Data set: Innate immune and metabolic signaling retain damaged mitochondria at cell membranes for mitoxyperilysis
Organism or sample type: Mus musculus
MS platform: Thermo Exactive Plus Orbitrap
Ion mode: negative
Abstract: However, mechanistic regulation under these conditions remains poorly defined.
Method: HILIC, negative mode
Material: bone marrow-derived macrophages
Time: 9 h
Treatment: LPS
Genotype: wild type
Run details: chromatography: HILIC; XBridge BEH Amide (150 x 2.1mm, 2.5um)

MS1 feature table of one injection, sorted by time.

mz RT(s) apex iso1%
341.197 971 5.3e5 -
74.606 971 2.2e5 -
156.912 971 1.1e5 -
543.055 973 5.2e5 -
81.718 973 2.4e5 -
68.387 975 1.0e6 -
387.082 975 1.0e6 -
637.135 975 9.7e5 -
81.953 975 8.6e5 -
469.085 975 8.0e5 -
719.139 975 7.9e5 -
91.633 975 6.7e5 -
136.007 975 6.5e5 -
306.074 975 5.1e5 -
322.069 975 4.1e5 -
597.041 975 3.8e5 -
302.079 975 3.0e5 -
98.025 975 1.1e5 -
705.068 977 1.1e6 -
379.050 977 7.9e5 -
237.051 977 6.8e5 -
895.124 977 4.4e5 -
235.076 977 2.0e5 -
141.061 982 4.0e5 -
476.989 982 2.1e5 -
417.036 982 2.0e5 -
129.019 982 1.9e5 -
208.931 984 4.7e5 -
82.003 984 3.9e5 -
897.503 984 3.0e5 -
117.976 984 2.5e5 -
121.030 984 2.5e5 -
236.971 984 2.2e5 -
420.940 984 2.1e5 -
313.981 984 1.8e5 -
644.993 984 1.8e5 -
201.113 984 7.6e4 -
141.034 987 3.0e5 -
565.048 987 1.9e5 -
827.023 987 1.9e5 -
87.045 987 1.7e5 -
502.943 987 1.6e5 -
255.096 989 1.1e6 -
173.093 989 1.1e6 -
267.098 989 5.3e5 -
857.001 989 4.2e5 -
127.997 989 4.0e5 -
259.130 989 3.7e5 -
693.997 989 2.6e5 -
756.043 989 2.5e5 -
195.051 989 2.4e5 -
456.009 989 2.1e5 -
454.940 989 1.8e5 -
390.000 989 1.8e5 -
304.882 989 8.1e4 -
121.729 989 5.9e4 -
289.081 991 1.0e6 -
349.102 991 8.8e5 -
217.119 991 8.1e5 -
299.122 991 6.1e5 -
269.112 991 5.8e5 -
200.973 991 5.8e5 -
560.988 991 5.3e5 -
187.109 991 5.0e5 -
826.023 991 4.9e5 50
143.991 991 3.6e5 -
620.025 991 3.3e5 -
447.985 991 3.0e5 -
856.007 991 2.8e5 -
141.062 991 2.7e5 -
124.007 991 2.4e5 -
141.040 991 1.9e5 -
283.979 991 1.7e5 -
868.528 991 1.1e5 -
719.051 991 1.0e5 -
94.925 991 6.9e4 -
93.476 991 6.8e4 -
115.076 991 6.7e4 -
100.287 991 5.9e4 -
368.063 993 1.0e6 -
286.060 993 6.9e5 -
231.978 993 2.8e5 -
92.928 993 6.3e4 -
480.984 996 6.6e5 -
477.987 996 4.6e5 -
285.107 996 4.2e5 -
203.104 996 3.8e5 -
155.033 996 3.2e5 -
143.023 996 3.1e5 -
129.056 996 9.0e4 -
292.978 996 8.7e4 -
386.825 996 7.8e4 -
308.031 998 3.6e5 -
140.973 998 3.2e5 -
865.033 998 3.0e5 -
398.982 998 2.3e5 -
319.039 998 1.9e5 -
292.002 998 1.6e5 -
210.928 998 1.6e5 -
140.995 998 1.5e5 -
141.038 998 9.1e4 -
479.988 1000 5.8e5 -
783.029 1000 4.5e5 -
141.034 1000 3.5e5 -
456.017 1000 3.0e5 -
785.021 1000 2.8e5 -
529.988 1000 2.4e5 -
581.043 1000 2.4e5 -
255.233 1000 2.1e5 -
85.595 1000 1.5e5 -
881.054 1003 9.6e5 20
867.025 1003 6.4e5 55
482.980 1003 3.0e5 -
724.996 1003 2.4e5 -
101.061 1003 2.2e5 -
348.966 1003 7.4e4 -
91.633 1005 7.1e5 -
800.053 1005 3.4e5 -
124.002 1005 2.8e5 -
562.989 1005 2.7e5 -
744.016 1005 2.6e5 -
97.027 1005 2.5e5 -
880.553 1005 2.1e5 -
386.945 1005 1.9e5 -
438.021 1005 1.7e5 -
192.011 1005 1.0e5 -
472.004 1005 1.0e5 -
505.768 1005 9.4e4 -
140.987 1005 6.0e4 -
846.044 1007 6.5e5 -
382.995 1007 5.2e5 -
300.992 1007 4.9e5 -
82.003 1007 4.3e5 -
197.007 1007 3.9e5 -
218.989 1007 3.3e5 -
756.043 1007 3.0e5 -
115.004 1007 2.9e5 -
868.027 1007 2.5e5 -
65.084 1007 1.7e5 -
67.622 1007 8.5e4 -
335.089 1010 8.2e5 -
554.040 1010 7.7e5 -
140.999 1010 5.6e5 -
141.036 1010 5.0e5 -
797.546 1010 3.6e5 -
99.006 1010 3.0e5 -
62.186 1010 2.9e5 -
140.009 1010 1.8e5 -
304.966 1010 1.7e5 -
647.052 1010 1.7e5 -
140.982 1010 1.4e5 -
141.053 1010 1.2e5 -
387.109 1010 8.4e4 -
879.551 1012 9.6e5 -
91.633 1012 6.0e5 -
642.992 1012 4.1e5 -
167.997 1012 3.4e5 -
390.102 1014 5.4e5 -
141.061 1014 3.1e5 -
785.522 1014 1.7e5 -
264.002 1014 1.5e5 -
203.104 1016 7.6e5 -
510.011 1016 3.0e5 -
230.980 1016 2.5e5 -
363.076 1016 2.3e5 -
638.019 1016 2.1e5 -
217.003 1016 1.2e5 -
129.092 1016 7.1e4 -
212.054 1019 7.0e5 -
199.070 1019 4.8e5 -
262.001 1019 3.6e5 -
508.010 1019 2.7e5 -
244.130 1019 2.5e5 -
231.978 1019 2.4e5 -
313.982 1019 1.6e5 -
487.100 1021 9.3e5 -
733.112 1021 9.3e5 -
569.104 1021 7.5e5 -
651.108 1021 7.5e5 -
405.098 1021 7.2e5 -
130.051 1021 6.6e5 -
145.999 1021 3.7e5 -
115.040 1021 2.1e5 -
215.040 1021 1.8e5 -
395.985 1021 1.7e5 -
60.017 1021 6.5e4 -
680.042 1023 9.4e5 -
112.052 1023 9.3e5 -
434.030 1023 9.0e5 -
598.037 1023 8.7e5 -
516.032 1023 8.3e5 -
213.062 1023 7.9e5 -
762.046 1023 7.0e5 -
352.027 1023 5.9e5 -
190.018 1023 4.6e5 -
174.041 1023 3.6e5 -
844.050 1023 3.6e5 -
690.070 1023 3.3e5 -
526.061 1023 3.1e5 -
608.065 1023 2.8e5 -
444.059 1023 2.7e5 -
772.075 1023 2.3e5 -
129.056 1023 1.8e5 -
194.055 1026 9.1e5 -
362.056 1026 2.4e5 -
131.059 1026 2.3e5 -
764.043 1026 2.1e5 -
193.065 1028 5.0e5 -
309.109 1028 1.8e5 -
98.025 1028 7.5e4 -
867.025 1030 4.0e5 -
620.025 1030 3.3e5 -
797.546 1030 3.3e5 -
141.042 1030 9.2e4 -
245.114 1030 9.0e4 -
235.953 1030 6.0e4 -
91.633 1032 4.4e5 -
826.022 1032 3.1e5 -
456.008 1032 2.8e5 -
774.004 1032 2.2e5 -
140.992 1032 1.3e5 -
140.993 1032 1.1e5 -
74.024 1035 8.8e5 -
257.075 1035 7.4e5 -
175.072 1035 5.0e5 -
140.973 1035 3.5e5 -
141.062 1035 3.2e5 -
565.012 1035 3.1e5 -
97.027 1035 2.8e5 -
865.033 1035 2.2e5 -
856.007 1035 1.3e5 -
173.093 1035 7.4e4 -
267.096 1035 7.0e4 -
141.046 1035 6.8e4 -
198.050 1037 6.2e5 -
391.571 1037 5.8e5 -
319.002 1037 4.3e5 -
195.051 1037 4.3e5 -
155.033 1037 3.0e5 -
253.130 1037 2.6e5 -
203.029 1037 2.2e5 -
374.014 1037 2.1e5 -
202.016 1037 1.8e5 -
478.000 1037 1.5e5 -
481.996 1037 8.9e4 -
501.996 1037 8.8e4 -
305.163 1037 7.4e4 -
233.004 1037 7.0e4 -
879.550 1039 6.9e5 -
718.048 1039 6.3e5 -
152.002 1039 3.6e5 -
480.001 1039 3.5e5 -
124.002 1039 2.5e5 -
231.991 1039 2.3e5 -
505.100 1039 2.0e5 -
368.038 1039 1.9e5 -
345.016 1039 1.9e5 -
141.040 1039 1.9e5 -
293.029 1039 1.8e5 -
72.321 1039 1.6e5 -
397.998 1039 1.1e5 -
423.097 1039 9.6e4 -
387.105 1039 8.4e4 -
428.059 1042 8.8e5 21
532.043 1042 6.6e5 -
176.010 1042 5.9e5 -
696.052 1042 3.6e5 -
778.057 1042 3.3e5 -
839.051 1042 2.2e5 -
265.075 1042 2.2e5 -
113.024 1042 1.8e5 -
538.010 1042 1.5e5 -
141.053 1042 8.1e4 -
644.009 1042 6.9e4 -
129.092 1042 6.7e4 -
93.476 1042 6.6e4 -
457.018 1042 6.5e4 -
472.003 1042 6.4e4 -
221.067 1044 1.1e6 -
363.091 1044 9.3e5 -
229.080 1044 8.4e5 -
524.159 1044 7.7e5 -
246.109 1044 6.9e5 -
501.193 1044 5.7e5 -
606.163 1044 5.1e5 -
614.049 1044 4.8e5 -
418.112 1044 4.3e5 -
510.061 1044 3.8e5 -
119.035 1044 3.0e5 -
450.040 1044 2.8e5 -
445.094 1044 2.8e5 -
209.054 1044 2.8e5 -
127.051 1044 2.7e5 -
161.046 1044 2.2e5 -
101.024 1044 2.0e5 -
860.060 1044 1.9e5 -
304.967 1044 1.8e5 -
417.036 1044 1.8e5 -
882.057 1044 1.6e5 -
141.064 1044 1.5e5 -
868.025 1044 9.2e4 -
422.018 1044 8.8e4 -
66.916 1044 7.1e4 -
64.808 1044 4.6e4 -
271.091 1046 8.3e5 -
385.073 1046 7.1e5 -
249.055 1046 3.6e5 -
82.003 1046 3.5e5 -
785.019 1046 2.6e5 -
71.013 1046 2.1e5 -
140.995 1046 9.2e4 -
707.085 1046 6.5e4 -
75.008 1046 6.5e4 -
215.065 1048 6.3e5 -
459.995 1048 2.3e5 -
461.074 1048 2.0e5 -
292.011 1048 2.0e5 -
827.023 1048 1.6e5 -
894.059 1051 1.0e6 32
96.970 1051 3.5e5 -
243.060 1051 3.4e5 -
756.044 1051 3.0e5 -
637.046 1051 1.6e5 -
140.981 1051 1.3e5 -
184.059 1053 7.5e5 -
594.075 1053 3.4e5 -
233.154 1053 1.9e5 -
600.989 1053 9.5e4 -
377.992 1053 6.5e4 -
63.169 1053 6.3e4 -
121.030 1055 2.1e5 -
144.025 1058 2.3e5 -
483.045 1058 2.0e5 -
485.003 1058 1.8e5 -
140.983 1058 1.6e5 -
861.058 1058 8.1e4 -
869.074 1060 9.0e5 -
272.089 1060 8.3e5 -
613.003 1060 6.0e5 -
361.996 1060 5.9e5 -
530.998 1060 5.6e5 -
386.017 1060 4.9e5 -
492.064 1060 4.5e5 -
288.065 1060 3.8e5 -
833.059 1060 3.6e5 -
851.553 1060 2.9e5 -
219.563 1060 2.8e5 -
846.567 1060 2.6e5 -
860.555 1060 2.5e5 -
509.016 1062 1.1e6 -
405.031 1062 6.8e5 -
232.094 1062 6.3e5 -
553.999 1062 3.8e5 -
591.020 1062 3.4e5 -
810.551 1062 3.0e5 -
261.986 1062 2.8e5 -
164.039 1062 2.6e5 -
129.019 1062 2.5e5 -
636.003 1062 2.2e5 -
454.024 1062 1.9e5 -
85.029 1062 1.7e5 -
852.055 1062 8.5e4 -
746.096 1064 4.7e5 -
695.007 1064 4.7e5 -
314.097 1064 4.1e5 -
246.042 1064 3.6e5 -
336.079 1064 2.9e5 -
403.000 1064 1.8e5 -
97.027 1064 1.7e5 -
80.925 1064 1.4e5 -
808.138 1066 7.3e5 -
664.092 1066 5.6e5 -
777.011 1066 3.6e5 -
418.082 1066 3.2e5 -
567.007 1066 2.1e5 -
746.027 1066 1.8e5 -
255.233 1066 1.7e5 -
140.009 1066 1.6e5 -
577.059 1069 1.0e6 -
249.047 1069 9.3e5 -
203.020 1069 9.3e5 -
481.147 1069 8.7e5 -
167.044 1069 8.3e5 -
641.127 1069 7.7e5 -
477.119 1069 7.2e5 -
451.025 1069 6.7e5 -
421.126 1069 6.1e5 -
659.063 1069 5.5e5 -
662.051 1069 5.4e5 -
286.102 1069 5.1e5 -
228.062 1069 4.7e5 -
805.135 1069 4.3e5 -
741.068 1069 4.2e5 -
146.059 1069 3.7e5 -
823.070 1069 2.7e5 -
205.017 1069 2.5e5 -
185.112 1069 2.2e5 -
250.994 1069 2.2e5 -
533.028 1069 2.0e5 -
600.096 1069 1.9e5 -
